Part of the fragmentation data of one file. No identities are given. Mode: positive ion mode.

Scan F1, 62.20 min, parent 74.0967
MZ;Intensity
41.9589;11.93
42.0353;11.35
44.0499;36.43
46.0655;100.00
55.9462;2.12
59.0727;8.22
74.0966;14.49

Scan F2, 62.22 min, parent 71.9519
MZ;Intensity
42.0342;15.86
44.0141;10.62
44.0498;19.49
55.0531;2.82
55.9347;5.35
55.9567;5.40
57.0582;13.33
71.9518;100.00

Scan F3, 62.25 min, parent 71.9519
MZ;Intensity
43.0408;6.92
44.0135;5.64
55.0532;3.60
55.9345;14.78
55.9574;7.37
56.0494;8.15
56.9670;4.36
57.0571;4.74
70.0658;6.62
71.9519;100.00

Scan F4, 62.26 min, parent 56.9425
MZ;Intensity
41.0265;4.05
41.0383;17.52
56.9415;100.00

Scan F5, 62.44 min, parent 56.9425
MZ;Intensity
40.0318;4.61
41.0400;24.82
56.9418;100.00

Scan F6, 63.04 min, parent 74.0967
MZ;Intensity
44.0501;28.03
45.0580;6.84
46.0654;100.00
55.9332;2.48
56.9332;7.17
74.0966;19.70

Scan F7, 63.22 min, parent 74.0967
MZ;Intensity
41.9585;2.19
42.0348;10.30
43.0179;3.52
44.0500;25.44
45.0575;7.53
46.0655;100.00
46.9866;2.04
55.9348;2.95
56.9345;2.60
74.0971;35.18

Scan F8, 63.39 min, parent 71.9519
MZ;Intensity
42.0348;14.18
43.9523;4.85
44.0493;2.69
55.9339;19.42
55.9560;9.75
56.9356;8.68
57.0580;7.62
71.9519;100.00

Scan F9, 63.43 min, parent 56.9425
MZ;Intensity
55.9343;100.00
56.0493;24.06
56.9418;35.74
56.9648;17.59
56.9916;0.76
57.0514;1.52
57.2281;1.05

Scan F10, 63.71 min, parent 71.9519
MZ;Intensity
40.3016;1.88
41.0383;12.34
42.0350;4.89
43.0541;15.80
43.9536;22.50
55.9339;3.89
55.9573;24.80
55.9832;1.35
56.0494;31.86
71.9521;100.00

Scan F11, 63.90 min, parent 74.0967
MZ;Intensity
42.0341;14.49
44.0496;25.42
46.0656;100.00
56.9350;12.59
74.0963;16.59

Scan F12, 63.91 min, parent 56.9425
MZ;Intensity
41.0390;5.82
42.0342;8.26
56.9406;100.00

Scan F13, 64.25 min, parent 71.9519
MZ;Intensity
42.0340;8.23
44.0496;10.77
55.0547;5.28
55.9361;1.94
55.9580;17.97
55.9803;0.83
70.0644;8.31
71.9516;100.00

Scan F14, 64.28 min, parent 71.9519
MZ;Intensity
40.0351;1.45
42.0341;14.53
44.0508;3.75
53.9385;2.69
55.0537;2.61
55.9343;24.66
55.9582;7.95
57.0583;8.20
70.0658;3.56
71.9515;100.00

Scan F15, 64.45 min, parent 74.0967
MZ;Intensity
41.9589;5.40
42.0333;8.62
44.0500;37.50
44.0732;2.05
45.0574;4.93
46.0652;100.00
56.9343;4.75
58.0409;3.33
74.0968;33.79

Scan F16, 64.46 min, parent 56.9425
MZ;Intensity
41.0262;9.07
42.0101;4.89
56.9417;100.00

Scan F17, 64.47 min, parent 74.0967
MZ;Intensity
44.0502;36.96
45.0576;4.78
46.0655;100.00
56.9364;3.07
57.9349;2.34
74.0966;19.69

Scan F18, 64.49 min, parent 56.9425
MZ;Intensity
41.0394;10.62
56.9422;100.00

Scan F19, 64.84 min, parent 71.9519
MZ;Intensity
40.0656;1.39
44.0493;22.23
44.3613;1.45
55.0545;7.03
55.9341;4.05
55.9575;24.95
56.0483;4.38
57.0563;8.92
71.9521;100.00

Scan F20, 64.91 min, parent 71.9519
MZ;Intensity
42.0333;8.51
44.0490;10.30
55.0535;4.07
55.9352;7.42
55.9565;1.24
71.9514;100.00

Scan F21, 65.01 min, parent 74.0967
MZ;Intensity
42.0334;5.60
42.9578;4.04
44.0495;20.48
46.0656;100.00
49.9890;5.50
56.9349;2.65
74.0968;19.49

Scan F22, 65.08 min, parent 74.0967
MZ;Intensity
42.0340;6.79
44.0497;12.98
45.0568;7.16
46.0656;100.00
46.2257;2.55
49.9882;2.93
56.9344;2.11
74.0964;41.77

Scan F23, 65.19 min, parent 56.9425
MZ;Intensity
55.9347;100.00
56.0501;14.64
56.9405;30.79
56.9642;10.78
57.0524;0.83

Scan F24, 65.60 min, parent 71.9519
MZ;Intensity
42.0340;15.16
44.0128;3.03
44.0506;2.04
55.9553;4.57
56.0504;4.17
57.0559;14.05
70.0652;6.46
71.9514;100.00

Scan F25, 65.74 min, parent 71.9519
MZ;Intensity
42.0347;1.62
44.0480;6.10
55.0559;3.51
55.9330;9.41
56.0491;4.96
57.0570;10.95
71.9517;100.00

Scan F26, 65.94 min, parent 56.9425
MZ;Intensity
41.0386;14.38
42.0336;19.36
56.9415;100.00

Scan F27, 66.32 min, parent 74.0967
MZ;Intensity
41.0387;6.00
42.0346;13.22
44.0497;15.32
46.0658;100.00
55.9337;4.62
56.9343;7.22
74.0959;5.40

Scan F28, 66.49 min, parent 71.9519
MZ;Intensity
40.1888;2.15
42.0328;1.27
44.0499;12.83
55.0540;5.13
55.9351;15.31
55.9574;12.45
56.0483;4.62
57.0551;3.92
71.9519;100.00

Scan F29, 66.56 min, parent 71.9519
MZ;Intensity
40.0269;0.95
42.0329;10.16
43.9534;5.59
44.0503;22.02
45.1127;1.86
55.9342;14.11
55.9578;37.62
56.0476;8.01
57.0580;22.62
71.9520;100.00

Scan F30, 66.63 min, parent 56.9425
MZ;Intensity
54.0334;6.42
56.9417;100.00

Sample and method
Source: Homo sapiens
Acquired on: 6545 Q-TOF LC/MS
Study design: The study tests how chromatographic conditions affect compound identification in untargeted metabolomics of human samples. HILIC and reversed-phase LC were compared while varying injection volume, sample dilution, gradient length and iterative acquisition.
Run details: dose: 05 uL injection
Title: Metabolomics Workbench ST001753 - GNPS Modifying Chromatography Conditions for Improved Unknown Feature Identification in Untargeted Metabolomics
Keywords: GNPS
Accession: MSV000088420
